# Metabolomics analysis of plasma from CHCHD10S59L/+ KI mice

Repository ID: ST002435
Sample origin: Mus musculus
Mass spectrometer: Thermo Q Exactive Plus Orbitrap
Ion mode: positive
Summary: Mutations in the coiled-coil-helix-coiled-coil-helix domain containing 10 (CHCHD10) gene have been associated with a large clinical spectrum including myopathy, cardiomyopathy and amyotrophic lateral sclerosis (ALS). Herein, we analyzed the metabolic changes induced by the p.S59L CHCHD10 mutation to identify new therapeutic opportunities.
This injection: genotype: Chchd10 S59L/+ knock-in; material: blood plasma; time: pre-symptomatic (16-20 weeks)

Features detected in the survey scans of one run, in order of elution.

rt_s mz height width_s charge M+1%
159 357.105 3.1e5 7 1 32
159 486.252 2.9e5 18 - -
159 187.153 2.8e5 6 - -
159 109.102 8.7e5 2 - -
159 137.096 4.4e5 9 - -
160 186.149 2.2e6 7 - -
160 364.123 4.1e5 3 - -
160 261.182 3.6e5 6 - -
160 228.124 7.0e5 6 - -
160 306.174 4.0e5 8 - -
160 319.224 1.2e6 7 1 20
160 395.401 7.5e5 13 1 35
160 206.045 6.6e5 8 1 13
161 216.124 1.6e6 7 1 14
161 139.076 5.7e5 6 - -
161 216.135 2.8e5 6 - -
161 156.102 2.0e6 6 - -
161 112.051 8.3e5 5 - -
161 257.095 4.7e5 6 - -
161 261.193 2.7e5 5 - -
161 278.107 3.3e5 7 - -
162 204.087 5.2e5 15 - -
163 138.055 3.0e5 14 - -
164 344.229 1.5e6 6 - -
164 327.202 6.1e5 7 - -
164 238.156 5.9e5 6 - -
164 461.248 5.6e5 17 - -
164 371.180 4.0e5 17 - -
164 433.244 3.3e5 5 - -
165 383.266 1.2e6 8 - -
165 443.238 5.7e5 31 - -
166 405.222 2.0e6 12 1 27
166 385.159 1.4e6 11 1 24
166 301.177 7.9e5 6 1 15
166 430.391 6.6e5 13 - -
166 253.101 6.2e5 8 - -
166 372.139 3.8e5 10 - -
166 335.197 3.2e5 7 - -
167 231.134 3.0e5 4 - -
168 284.332 9.9e5 11 - -
168 302.168 7.7e5 9 1 23
168 533.326 4.5e5 11 - -
169 393.222 8.9e5 13 - -
169 430.225 8.7e5 11 - -
170 169.076 1.1e6 8 1 11
170 228.171 4.2e5 7 - -
170 603.537 6.3e5 19 - -
170 244.191 4.3e5 8 1 18
170 347.180 3.4e5 9 - -
171 448.236 7.1e5 13 - -
171 532.349 2.9e5 9 - -
171 185.165 5.1e5 8 - -
171 72.045 4.9e5 7 - -
172 83.061 1.3e6 25 - -
172 296.259 3.0e5 5 - -
172 226.155 2.2e6 8 - -
172 209.129 3.2e5 7 - -
172 322.137 3.0e5 9 - -
172 244.166 1.4e6 7 - -
173 223.053 1.1e6 9 1 18
173 288.290 1.1e6 11 1 20
173 177.047 7.8e5 8 1 12
173 207.039 3.9e5 8 - -
173 205.042 1.2e6 8 - -
173 544.322 9.3e5 22 1 34
173 237.106 6.9e5 11 - -
173 163.031 5.1e5 8 - -
173 599.505 3.9e5 20 - -
173 561.348 3.3e5 12 - -
174 195.057 3.0e5 9 - -
174 417.186 2.7e5 13 - -
175 319.275 2.9e5 11 - -
176 335.144 2.1e6 9 1 21
176 342.140 2.2e6 10 1 13
176 112.051 1.8e6 6 1 5
176 364.123 4.8e5 8 - -
177 283.214 3.1e5 7 - -
177 391.207 6.8e5 11 1 28
177 503.259 4.3e5 24 - -
177 258.109 3.7e5 6 - -
178 257.304 1.1e6 10 1 9
178 74.097 1.3e6 34 - -
178 275.161 1.2e6 5 1 13
179 195.123 3.9e5 36 - -
179 217.119 5.3e5 6 - -
179 402.359 8.8e5 12 - -
179 377.180 5.0e5 10 - -
179 386.163 4.4e5 9 - -
180 88.076 1.8e6 67 - -
180 391.186 3.4e5 10 - -
180 431.201 4.3e5 19 - -
180 166.106 2.7e5 6 - -
181 166.073 1.9e6 6 1 7
182 385.159 1.7e6 9 - -
182 284.161 3.1e5 6 - -
182 127.073 2.8e5 4 - -
182 190.050 1.2e6 7 - -
182 416.173 7.7e5 9 - -
182 377.191 4.5e5 11 - -
182 258.117 3.9e5 8 - -
182 449.248 7.1e5 12 - -
182 372.139 3.9e5 8 1 22
182 151.097 3.5e5 36 - -
182 403.170 3.5e5 9 - -
182 604.540 3.0e5 19 1 36
183 445.253 6.1e5 10 - -
183 412.145 4.2e5 8 - -
183 227.103 2.8e5 6 - -
184 321.164 4.0e5 9 - -
184 158.154 7.2e5 39 - -
185 327.193 5.5e5 5 - -
185 222.069 1.3e6 5 1 14
185 388.255 1.2e6 7 - -
185 407.201 4.8e5 11 - -
185 273.106 3.1e5 8 - -
185 205.042 1.4e6 5 1 12
185 373.159 1.1e6 11 - -
185 223.053 8.5e5 5 1 14
186 151.031 1.4e6 7 - -
186 335.180 1.0e6 9 - -
186 419.165 4.4e5 9 1 28
186 142.078 3.9e5 5 - -
186 130.062 3.8e5 4 - -
186 211.047 3.2e5 5 - -
186 83.061 1.4e6 4 - -
186 197.055 1.5e6 5 - -
186 209.073 1.5e6 5 1 15
186 179.044 7.1e5 5 1 17
186 207.039 4.8e5 5 - -
186 224.066 4.1e5 6 - -
186 247.166 3.0e5 5 - -
187 202.108 1.9e6 5 - -
187 361.159 1.5e6 9 - -
187 226.100 1.1e6 4 - -
187 130.050 7.0e5 4 - -
187 117.070 3.0e5 6 - -
187 401.191 2.9e5 4 - -
187 139.076 2.8e5 6 - -
187 239.150 2.7e5 38 - -
187 156.102 7.9e5 6 1 9
187 228.097 3.5e5 4 - -
188 150.059 4.0e5 1 - -
188 83.061 1.3e6 5 - -
188 228.269 9.3e5 8 - -
188 242.112 3.4e5 3 - -
188 109.102 8.9e5 7 - -
188 353.208 3.4e5 3 - -
188 459.196 3.0e5 10 - -
189 213.160 1.1e6 3 - -
189 115.054 7.9e5 2 - -
189 137.096 7.6e5 7 - -
189 576.509 3.5e5 1 - -
189 478.247 2.8e5 9 - -
189 197.129 1.8e6 6 - -
189 419.201 4.0e5 2 - -
189 136.112 1.1e6 6 - -
189 238.192 6.3e5 2 - -
189 305.133 6.0e5 2 - -
189 100.076 4.9e5 46 - -
189 237.812 4.7e5 3 - -
189 215.153 3.2e5 2 - -
189 410.212 3.0e5 6 - -
189 312.144 9.2e5 7 - -
189 116.062 8.6e5 2 - -
189 499.227 3.5e5 14 - -
190 172.153 1.9e6 7 - -
190 115.054 2.1e6 2 - -
190 511.280 6.3e5 2 - -
190 600.348 4.5e5 3 - -
190 118.065 4.2e5 6 - -
190 91.054 3.1e5 2 - -
190 128.016 2.0e6 8 - -
190 194.118 9.9e5 90 - -
190 348.147 8.8e5 7 - -
190 238.579 7.0e5 9 - -
190 501.243 6.7e5 9 - -
190 546.337 6.6e5 5 - -
190 239.201 6.3e5 8 - -
190 164.034 4.2e5 3 - -
191 429.186 2.0e6 6 1 37
191 740.777 7.9e5 1 - -
191 180.102 6.0e5 5 - -
191 147.085 5.5e5 38 - -
191 237.625 4.6e5 6 - -
191 67.055 5.7e5 5 - -
191 128.062 1.7e6 4 - -
191 141.010 1.6e6 6 - -
191 165.028 1.5e6 7 - -
191 167.007 1.0e6 8 - -
191 59.277 5.5e5 9 - -
191 153.028 4.8e5 10 - -
191 59.773 4.5e5 7 - -
191 239.002 4.3e5 4 - -
191 457.217 3.3e5 6 - -
192 238.389 8.3e5 6 - -
192 575.505 6.7e5 17 - -
192 151.031 2.0e6 5 - -
192 350.154 7.3e5 7 - -
192 143.007 5.7e5 4 - -
192 165.047 1.9e6 9 - -
